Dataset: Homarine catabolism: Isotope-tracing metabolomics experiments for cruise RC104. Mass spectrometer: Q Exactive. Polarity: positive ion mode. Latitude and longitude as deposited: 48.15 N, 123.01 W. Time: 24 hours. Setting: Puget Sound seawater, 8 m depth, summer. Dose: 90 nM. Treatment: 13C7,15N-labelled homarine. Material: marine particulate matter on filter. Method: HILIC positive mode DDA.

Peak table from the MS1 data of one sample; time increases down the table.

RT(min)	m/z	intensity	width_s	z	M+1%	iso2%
1.66	396.223	2.4e4	24	-	-	-
1.66	211.097	2.3e4	25	-	-	-
1.66	254.160	2.2e4	16	-	-	-
1.66	197.117	2.1e4	28	-	-	-
1.66	392.243	1.7e4	33	-	-	-
1.66	309.206	1.3e4	31	-	-	-
1.66	360.217	1.2e4	25	-	-	-
1.66	191.128	1.2e4	13	-	-	-
1.66	382.259	1.2e4	43	-	-	-
1.66	224.186	1.2e4	15	-	-	-
1.66	101.060	1.2e4	36	-	-	-
1.66	208.154	1.1e4	22	-	-	-
1.66	177.127	9.9e3	15	-	-	-
1.66	362.196	9.8e3	19	-	-	-
1.66	308.185	9.6e3	13	-	-	-
1.66	195.138	9.1e3	21	-	-	-
1.66	307.227	8.9e3	21	-	-	-
1.66	322.201	8.8e3	16	-	-	-
1.66	310.222	8.7e3	12	-	-	-
1.66	594.312	8.6e3	21	-	-	-
1.66	682.364	8.1e3	13	-	-	-
1.66	478.264	8.1e3	12	-	-	-
1.66	93.070	7.6e3	9	-	-	-
1.68	229.107	3.0e4	26	-	-	-
1.68	149.060	2.1e4	28	-	-	-
1.68	416.249	1.9e4	25	-	-	-
1.68	382.207	1.3e4	49	-	-	-
1.68	335.222	1.2e4	31	-	-	-
1.68	245.154	1.2e4	33	-	-	-
1.68	284.186	1.1e4	18	-	-	-
1.68	349.200	1.0e4	39	-	-	-
1.68	205.122	1.0e4	24	-	-	-
1.68	225.148	8.4e3	9	-	-	-
1.68	346.222	8.2e3	27	-	-	-
1.68	420.238	8.2e3	10	-	-	-
1.68	360.238	8.1e3	15	-	-	-
1.71	326.232	4.3e4	25	-	-	-
1.71	91.055	3.2e4	62	-	-	-
1.71	109.101	2.2e4	55	-	-	-
1.71	552.302	2.2e4	31	-	-	-
1.71	311.222	1.8e4	21	-	-	-
1.71	364.212	1.5e4	37	-	-	-
1.71	382.222	1.5e4	43	-	-	-
1.71	307.190	1.5e4	33	-	-	-
1.71	183.102	1.5e4	50	-	-	-
1.71	117.070	1.4e4	36	-	-	-
1.71	272.185	1.4e4	40	-	-	-
1.71	133.101	1.3e4	36	-	-	-
1.71	239.128	1.3e4	46	-	-	-
1.71	376.212	1.3e4	27	-	-	-
1.71	131.086	1.2e4	48	-	-	-
1.71	506.260	1.2e4	21	-	-	-
1.71	121.101	1.1e4	56	-	-	-
1.71	395.262	9.7e3	25	-	-	-
1.71	314.232	9.4e3	15	-	-	-
1.71	398.275	9.3e3	13	-	-	-
1.71	179.118	8.9e3	27	-	-	-
1.73	372.223	3.3e4	24	-	-	-
1.73	298.186	2.3e4	20	-	-	-
1.73	496.275	2.3e4	26	-	-	-
1.73	123.081	1.4e4	37	-	-	-
1.73	468.211	1.3e4	12	-	-	-
1.73	356.191	1.2e4	17	-	-	-
1.73	356.243	1.1e4	36	-	-	-
1.73	87.045	1.1e4	25	-	-	-
1.73	203.107	9.9e3	9	-	-	-
1.73	246.243	9.0e3	31	-	-	-
1.73	346.201	9.0e3	22	-	-	-
1.73	147.080	9.0e3	67	-	-	-
1.73	219.138	9.0e3	28	-	-	-
1.73	452.265	8.7e3	33	-	-	-
1.73	301.180	8.6e3	28	-	-	-
1.73	369.246	8.5e3	19	-	-	-
1.76	290.160	2.1e4	26	-	-	-
1.76	436.218	1.9e4	55	-	-	-
1.76	363.216	1.6e4	22	-	-	-
1.76	115.076	1.6e4	42	-	-	-
1.76	237.170	1.3e4	16	-	-	-
1.76	538.286	1.3e4	30	-	-	-
1.76	354.227	1.3e4	55	-	-	-
1.76	612.323	1.1e4	21	-	-	-
1.76	249.148	1.1e4	30	-	-	-
1.76	191.107	1.0e4	25	-	-	-
1.76	268.175	1.0e4	32	-	-	-
1.76	209.117	9.4e3	24	-	-	-
1.78	398.290	5.2e4	24	-	-	-
1.78	412.269	2.6e4	43	-	-	-
1.78	384.238	2.5e4	37	-	-	-
1.78	375.214	1.4e4	18	-	-	-
1.78	113.060	1.3e4	34	-	-	-
1.78	343.136	1.3e4	16	-	-	-
1.78	287.164	1.3e4	28	-	-	-
1.78	330.227	1.2e4	31	-	-	-
1.78	478.228	1.2e4	24	-	-	-
1.78	480.244	1.1e4	33	-	-	-
1.78	196.170	1.1e4	28	-	-	-
1.78	288.217	1.1e4	22	-	-	-
1.78	207.138	1.1e4	25	-	-	-
1.78	200.165	1.1e4	31	-	-	-
1.78	139.112	1.0e4	24	-	-	-
